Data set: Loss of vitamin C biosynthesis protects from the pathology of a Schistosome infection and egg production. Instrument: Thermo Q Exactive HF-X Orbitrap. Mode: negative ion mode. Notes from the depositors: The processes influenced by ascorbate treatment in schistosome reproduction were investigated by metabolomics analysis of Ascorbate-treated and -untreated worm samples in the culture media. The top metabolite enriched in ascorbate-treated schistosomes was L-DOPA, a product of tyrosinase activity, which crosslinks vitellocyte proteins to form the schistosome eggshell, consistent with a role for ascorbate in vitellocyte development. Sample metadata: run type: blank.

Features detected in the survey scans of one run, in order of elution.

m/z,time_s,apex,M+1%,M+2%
277.145,149,7.0e4,-,-
312.731,150,2.8e5,-,-
314.729,150,2.3e5,-,-
244.986,150,1.5e5,-,-
132.946,150,7.8e4,-,-
253.015,150,7.2e4,-,-
134.866,151,1.0e5,-,-
283.177,152,1.7e5,-,-
99.926,152,1.4e5,-,-
336.910,152,8.8e4,-,-
151.061,152,8.7e4,-,-
299.946,152,8.6e4,-,-
346.133,152,8.6e4,-,-
151.015,152,5.8e4,-,-
158.912,154,3.5e5,-,-
242.967,154,2.9e5,-,-
203.033,154,1.5e5,-,-
238.994,154,1.3e5,-,-
109.041,154,1.3e5,-,-
313.176,154,1.2e5,-,-
344.166,154,1.1e5,-,-
143.108,155,8.9e5,-,-
85.004,155,5.0e5,-,-
223.020,155,3.3e5,-,-
116.932,155,3.1e5,-,-
209.155,155,1.8e5,-,-
154.966,155,1.7e5,-,-
173.907,155,1.0e5,-,-
218.922,155,1.0e5,-,-
116.942,155,8.8e4,-,-
154.063,155,8.0e4,-,-
116.958,156,6.9e5,-,-
116.912,156,5.7e5,-,-
151.902,156,5.2e5,-,-
147.949,156,2.7e5,-,-
189.945,156,2.4e5,-,-
255.310,156,1.7e5,-,-
352.225,156,1.5e5,-,-
173.945,156,1.3e5,-,-
283.355,156,1.3e5,-,-
130.933,156,1.3e5,-,-
259.963,156,1.2e5,-,-
198.041,156,8.7e4,-,-
271.888,157,2.7e5,-,-
441.224,157,1.5e5,-,-
236.879,158,8.7e5,-,-
115.933,158,7.6e5,-,-
238.878,158,7.2e5,-,-
211.915,158,5.5e5,-,-
294.800,158,3.5e5,-,-
184.913,158,3.3e5,-,-
292.802,158,2.9e5,-,-
239.140,158,2.2e5,-,-
240.876,158,1.6e5,-,-
156.994,158,1.5e5,-,-
247.843,158,1.5e5,-,-
262.882,159,6.5e5,-,-
182.915,159,6.1e5,-,-
264.881,159,5.7e5,-,-
296.798,159,2.0e5,-,-
242.927,159,1.8e5,-,-
156.912,159,1.7e5,-,-
214.833,160,1.1e6,-,-
265.148,160,9.6e5,-,-
105.955,160,9.3e5,-,-
182.905,160,9.1e5,-,-
79.957,160,8.9e5,-,-
259.109,160,5.3e5,-,-
761.582,160,4.9e5,53,-
184.904,160,4.4e5,-,-
182.955,160,2.9e5,-,-
307.065,160,2.9e5,-,-
342.135,160,1.8e5,-,-
183.013,160,1.7e5,-,-
120.923,160,1.4e5,-,-
305.764,160,1.2e5,-,-
83.050,160,1.1e5,-,-
132.929,162,1.3e6,-,-
209.916,162,1.1e6,-,-
196.025,162,9.1e5,-,-
167.071,162,8.3e5,-,-
273.127,162,7.5e5,-,-
106.981,162,7.1e5,-,-
180.957,162,5.9e5,-,-
415.095,162,5.9e5,-,-
253.218,162,4.8e5,-,-
311.296,162,3.5e5,-,-
140.939,162,3.2e5,-,-
241.145,162,2.8e5,-,-
313.165,162,2.7e5,-,-
225.423,162,2.4e5,-,-
144.992,162,2.3e5,-,-
261.125,162,2.2e5,-,-
283.175,162,1.7e5,-,-
77.887,162,1.3e5,-,-
141.938,162,1.1e5,-,-
112.986,163,1.3e6,-,-
163.076,163,1.3e6,-,-
283.119,163,1.2e6,-,-
208.098,163,1.1e6,-,-
